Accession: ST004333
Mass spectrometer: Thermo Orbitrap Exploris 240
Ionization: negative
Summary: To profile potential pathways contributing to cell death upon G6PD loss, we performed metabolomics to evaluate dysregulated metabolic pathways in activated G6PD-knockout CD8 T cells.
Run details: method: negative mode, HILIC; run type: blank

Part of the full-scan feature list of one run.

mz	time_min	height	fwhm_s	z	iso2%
185.118	2.92	1.5e4	47	-	-
201.113	2.92	1.1e4	9	-	-
281.903	2.92	8.9e3	10	-	-
185.963	2.92	8.1e3	13	-	-
465.145	2.94	6.8e4	4	-	-
242.176	2.94	5.6e4	8	-	-
397.343	2.94	4.7e4	8	-	-
398.873	2.94	3.7e4	18	-	-
225.008	2.94	1.1e4	9	-	-
213.077	2.94	6.9e3	11	-	-
75.005	2.96	8.0e4	6	-	-
102.056	2.96	4.0e4	5	-	-
718.315	2.96	3.5e4	16	-	-
641.091	2.96	2.8e4	6	-	-
313.250	2.96	2.6e4	5	-	-
178.903	2.96	2.2e4	22	-	-
121.015	2.96	1.8e4	22	-	-
149.001	2.96	1.6e4	9	-	-
235.182	2.96	1.2e4	7	-	-
148.973	2.96	9.2e3	15	-	-
236.910	2.96	9.2e3	7	-	-
184.994	2.96	7.6e3	17	-	-
227.718	2.97	8.4e4	4	-	-
228.958	2.97	4.9e4	49	-	-
336.870	2.97	1.4e4	14	-	-
179.012	2.97	1.4e4	8	-	-
655.306	2.97	1.0e4	8	-	-
117.019	2.97	9.8e3	13	-	-
268.130	2.97	9.5e3	13	-	-
105.936	2.99	4.5e4	13	-	-
655.106	2.99	1.6e4	29	-	-
365.867	2.99	1.6e4	25	-	-
278.922	2.99	1.6e4	22	-	-
218.986	2.99	1.6e4	7	-	-
397.876	2.99	1.2e4	14	-	-
178.963	2.99	1.1e4	21	-	-
178.934	2.99	1.1e4	8	-	-
173.082	2.99	9.6e3	8	-	-
542.795	2.99	8.4e3	6	-	-
312.929	2.99	8.0e3	7	-	-
227.716	3.01	8.6e4	7	-	-
406.868	3.01	2.7e4	29	-	-
261.149	3.01	1.8e4	43	-	-
306.859	3.01	1.6e4	24	-	-
228.935	3.01	1.4e4	17	-	-
368.869	3.01	1.2e4	6	-	-
604.795	3.01	9.6e3	5	-	-
254.961	3.01	8.8e3	28	-	-
105.000	3.01	8.0e3	19	-	-
222.915	3.02	2.5e4	14	-	-
342.897	3.02	1.7e4	17	-	-
564.804	3.02	1.5e4	11	-	-
167.953	3.02	1.5e4	16	-	-
346.852	3.02	1.3e4	7	-	-
371.872	3.02	1.2e4	6	-	-
204.085	3.02	9.3e3	8	-	-
242.947	3.04	3.0e4	24	-	-
379.881	3.04	2.5e4	23	-	-
268.924	3.04	2.2e4	24	-	-
328.879	3.04	2.0e4	20	-	-
362.905	3.04	1.1e4	13	-	-
566.810	3.04	1.1e4	5	-	-
223.134	3.04	7.7e3	10	-	-
99.006	3.06	9.9e4	40	-	-
270.942	3.06	7.1e4	25	-	-
119.035	3.06	5.9e4	49	-	-
372.878	3.06	4.0e4	32	-	-
367.882	3.06	2.8e4	10	-	-
186.974	3.06	2.8e4	27	-	-
286.916	3.06	2.3e4	14	-	-
246.904	3.06	2.1e4	27	-	-
107.934	3.06	2.0e4	16	-	-
353.888	3.06	1.6e4	21	-	-
220.945	3.06	1.6e4	17	-	-
540.819	3.06	1.5e4	6	-	-
466.852	3.06	1.5e4	11	-	-
384.859	3.06	8.8e3	7	-	-
273.917	3.08	4.5e4	39	-	-
141.017	3.08	3.3e4	16	-	-
115.001	3.08	3.0e4	28	-	-
313.909	3.08	2.8e4	31	-	-
94.981	3.08	2.2e4	13	-	-
190.944	3.08	2.0e4	45	-	-
416.899	3.08	2.0e4	17	-	-
408.855	3.08	1.9e4	19	-	-
240.888	3.08	1.9e4	22	-	-
468.869	3.08	1.6e4	11	-	-
528.806	3.08	1.5e4	24	-	-
339.894	3.08	1.3e4	23	-	-
133.087	3.08	1.3e4	14	-	-
235.170	3.08	1.1e4	14	-	-
419.874	3.08	1.1e4	6	-	-
182.989	3.10	4.9e4	25	-	-
207.945	3.10	4.3e4	43	-	-
84.009	3.10	3.5e4	31	-	-
250.940	3.10	2.5e4	42	-	-
180.952	3.10	2.2e4	15	-	-
154.994	3.10	1.7e4	20	-	-
562.798	3.10	1.6e4	22	-	-
394.851	3.10	1.5e4	12	-	-
